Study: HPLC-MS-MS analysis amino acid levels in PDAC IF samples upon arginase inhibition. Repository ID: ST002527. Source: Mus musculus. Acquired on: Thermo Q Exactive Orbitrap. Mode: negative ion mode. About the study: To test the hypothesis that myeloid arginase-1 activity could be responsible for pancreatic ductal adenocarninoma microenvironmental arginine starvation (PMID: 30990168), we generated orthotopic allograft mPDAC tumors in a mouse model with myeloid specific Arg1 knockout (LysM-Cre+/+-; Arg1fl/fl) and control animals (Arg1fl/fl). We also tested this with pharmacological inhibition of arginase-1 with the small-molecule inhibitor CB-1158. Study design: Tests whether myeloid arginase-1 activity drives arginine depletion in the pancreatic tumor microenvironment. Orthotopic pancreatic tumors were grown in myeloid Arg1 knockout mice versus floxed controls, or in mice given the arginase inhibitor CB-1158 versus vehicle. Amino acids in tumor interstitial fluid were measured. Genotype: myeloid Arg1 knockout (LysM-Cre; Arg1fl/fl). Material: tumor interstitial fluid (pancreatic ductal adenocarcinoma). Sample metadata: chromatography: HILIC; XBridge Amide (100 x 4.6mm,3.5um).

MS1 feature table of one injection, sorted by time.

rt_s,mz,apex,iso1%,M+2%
507,306.0465,4.2e4,-,-
507,116.0254,4.2e4,-,-
507,200.0199,3.4e4,-,-
507,201.9969,3.2e4,-,-
507,310.1145,3.0e4,-,-
509,117.0228,6.8e5,-,-
509,173.0930,2.6e5,-,-
509,117.0550,1.8e5,-,-
509,108.9019,5.2e4,-,-
509,110.0083,5.0e4,-,-
510,132.8679,1.1e5,-,-
510,112.0404,1.1e5,-,-
510,352.9967,5.4e4,-,-
510,198.0716,5.2e4,-,-
510,310.1256,4.2e4,-,-
510,190.0169,2.7e4,-,-
510,136.0404,2.3e4,-,-
512,146.0823,6.7e5,7,-
512,170.0435,4.1e5,7,-
512,119.0239,3.5e5,-,-
512,228.0391,3.2e5,-,-
512,186.0174,2.9e5,-,-
512,89.0147,1.8e5,-,-
512,89.0366,1.4e5,-,-
512,196.0744,1.3e5,-,-
512,299.0875,1.2e5,-,-
512,365.1357,1.1e5,-,-
512,206.1033,9.8e4,-,-
512,184.0283,9.1e4,-,-
512,63.9623,7.7e4,-,-
512,249.1456,6.7e4,-,-
512,190.0245,5.9e4,-,-
512,257.0658,4.8e4,-,-
512,227.9995,4.7e4,-,-
512,112.9224,4.6e4,-,-
512,250.1293,4.5e4,-,-
512,241.0917,4.4e4,-,-
512,254.0152,4.4e4,-,-
512,205.0715,4.2e4,-,-
512,85.9999,4.0e4,-,-
